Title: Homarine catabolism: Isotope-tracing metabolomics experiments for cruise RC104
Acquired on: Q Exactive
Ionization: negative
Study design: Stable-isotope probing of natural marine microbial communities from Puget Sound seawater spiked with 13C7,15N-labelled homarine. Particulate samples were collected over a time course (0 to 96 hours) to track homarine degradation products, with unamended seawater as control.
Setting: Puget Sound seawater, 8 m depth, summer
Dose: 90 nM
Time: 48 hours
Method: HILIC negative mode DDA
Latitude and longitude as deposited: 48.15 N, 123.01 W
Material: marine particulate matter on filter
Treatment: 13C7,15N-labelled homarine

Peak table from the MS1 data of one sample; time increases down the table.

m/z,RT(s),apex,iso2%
61.987,1056,8.3e5,-
98.965,1067,1.8e5,-
61.987,1070,8.1e5,-
98.965,1074,1.4e5,-
98.965,1082,1.4e5,-
145.051,1085,2.1e5,-
131.035,1085,1.2e5,-
98.965,1086,1.6e5,-
61.987,1090,8.4e5,-
75.993,1093,2.1e5,-
98.965,1094,1.5e5,-
94.992,1095,2.9e5,-
83.024,1099,6.0e5,-
145.051,1099,2.0e5,-
131.035,1103,1.3e5,-
98.965,1103,1.3e5,-
214.080,1105,1.2e5,-
145.051,1111,1.9e5,-
214.081,1111,1.3e5,-
68.013,1112,1.4e5,-
98.966,1114,1.2e5,-
98.965,1123,1.5e5,-
131.035,1131,1.4e5,-
68.013,1134,2.1e5,-
131.035,1134,1.4e5,-
214.081,1139,1.2e5,-
61.001,1142,1.4e5,-
123.055,1143,1.3e5,-
214.081,1143,1.3e5,-
61.987,1147,8.2e5,-
145.051,1153,2.8e5,-
61.987,1164,7.2e5,-
214.081,1166,1.3e5,-
173.103,1170,2.0e5,-
145.051,1175,1.8e5,-
61.987,1182,8.6e5,-
213.074,1184,2.6e5,-
214.081,1185,1.4e5,-
132.056,1186,3.9e5,-
145.051,1186,2.4e5,-
131.035,1186,1.5e5,-
130.040,1188,1.2e5,-
214.080,1189,1.3e5,-
61.987,1206,7.1e5,-
96.959,1210,9.9e5,-
61.000,1211,1.3e5,-
96.959,1219,7.4e5,-
131.035,1228,1.3e5,-
131.035,1242,1.3e5,-
110.035,1246,1.5e5,-
145.051,1248,2.6e5,-
132.056,1252,3.9e5,-
131.035,1252,1.4e5,-
61.000,1257,1.3e5,-
61.987,1265,7.1e5,-
108.019,1265,1.3e5,-
145.051,1280,2.3e5,-
214.081,1284,1.2e5,-
145.051,1291,2.4e5,-
76.990,1295,2.7e5,-
61.987,1296,6.5e5,-
131.035,1305,1.6e5,-
214.080,1310,1.2e5,-
61.987,1311,6.8e5,-
61.987,1316,6.9e5,-
61.001,1316,1.4e5,-
214.081,1316,1.3e5,-
145.051,1319,3.0e5,-
214.080,1325,1.2e5,-
132.056,1332,4.2e5,-
81.044,1332,2.5e5,-
131.035,1332,1.6e5,-
66.008,1336,1.4e5,-
214.081,1343,1.2e5,-
107.024,1345,2.1e5,-
145.051,1352,3.3e5,-
131.035,1352,2.0e5,-
61.001,1362,1.4e5,-
61.000,1366,1.4e5,-
132.056,1376,5.3e5,-
61.987,1378,7.4e5,-
145.051,1378,4.2e5,-
148.961,1378,3.0e5,-
94.992,1379,7.6e5,-
61.000,1384,1.6e5,-
132.983,1385,6.5e5,-
133.984,1385,1.7e5,-
190.974,1387,1.7e5,-
134.981,1387,1.7e5,-
76.990,1389,3.7e5,-
180.957,1392,1.3e5,-
96.959,1393,6.6e5,-
75.993,1393,3.1e5,-
131.035,1393,2.5e5,-
61.115,1394,1.3e5,-
90.970,1395,2.1e6,-
74.992,1397,2.4e6,-
100.003,1405,1.6e5,-
66.008,1407,6.0e5,-
96.959,1408,8.7e5,-
61.987,1408,7.4e5,-
118.941,1408,1.6e5,-
76.987,1409,5.4e5,-
176.046,1411,1.2e5,-
156.942,1413,5.3e5,-
161.046,1413,2.5e5,-
142.962,1415,1.4e5,-
61.000,1416,2.6e5,-
176.046,1416,1.5e5,-
61.017,1417,2.0e5,-
90.970,1418,9.1e5,-
123.019,1418,3.8e5,-
140.964,1419,1.0e6,-
222.914,1420,3.5e5,-
180.957,1421,1.3e6,16
248.927,1422,1.6e5,-
153.029,1423,1.5e5,-
312.902,1428,4.0e5,-
328.879,1430,2.0e5,-
246.930,1431,9.5e5,-
61.115,1431,3.5e5,-
262.907,1431,3.1e5,-
337.389,1431,1.5e5,-
352.894,1435,3.9e5,-
286.922,1435,3.4e5,-
304.901,1436,1.2e5,-
61.001,1437,4.4e5,-
61.017,1437,2.2e5,-
118.003,1437,1.6e5,-
174.066,1438,1.3e5,-
121.027,1438,1.2e5,-
95.024,1439,1.9e6,-
123.019,1439,7.4e5,-
131.035,1439,5.3e5,-
357.385,1439,1.3e5,-
196.072,1439,1.3e5,-
134.071,1439,1.2e5,-
162.946,1440,1.3e5,-
304.403,1440,1.2e5,-
378.873,1441,1.9e5,-
124.971,1441,1.3e5,-
61.001,1443,4.4e5,-
450.841,1443,1.7e5,-
410.368,1443,1.6e5,-
389.870,1444,4.5e5,-
357.883,1444,1.4e5,-
65.997,1445,1.7e6,-
176.046,1445,2.6e5,-
80.000,1445,1.5e5,-
80.024,1445,1.3e5,-
142.061,1445,1.3e5,-
163.050,1445,1.3e5,-
112.998,1446,1.3e5,-
250.920,1447,4.2e5,-
61.017,1447,2.8e5,-
61.017,1447,1.3e5,-
397.859,1448,1.9e5,-
117.019,1450,2.8e5,-
171.067,1450,2.2e5,-
162.972,1450,1.6e5,-
166.025,1450,1.5e5,-
99.055,1450,1.5e5,-
201.078,1450,1.4e5,-
153.029,1451,3.1e5,-
162.946,1451,1.8e5,-
172.062,1451,1.3e5,-
153.066,1452,1.4e5,-
283.906,1453,3.9e5,-
213.074,1453,1.6e5,-
394.851,1453,1.5e5,-
61.001,1455,5.3e5,-
390.371,1455,1.5e5,-
61.036,1455,1.5e5,-
601.803,1456,2.0e5,-
230.947,1456,1.4e5,-
311.891,1457,2.1e5,-
65.997,1460,1.4e6,-
80.000,1460,1.7e5,-
621.795,1460,1.6e5,-
486.854,1460,1.3e5,-
123.019,1461,8.2e5,-
232.084,1461,1.6e5,-
106.016,1461,1.5e5,-
217.072,1461,1.3e5,-
165.077,1462,1.2e5,-
165.030,1463,2.0e5,-
141.066,1463,1.4e5,-
213.074,1464,1.6e5,-
149.054,1464,1.4e5,-
886.725,1465,1.3e5,-
73.016,1466,2.4e6,-
65.997,1466,2.0e6,-
69.008,1466,1.8e6,-
123.019,1466,8.1e5,-
131.045,1466,1.5e5,-
866.714,1466,1.4e5,-
172.062,1466,1.3e5,-
218.068,1466,1.2e5,-
157.061,1466,1.2e5,-
198.051,1466,1.2e5,-
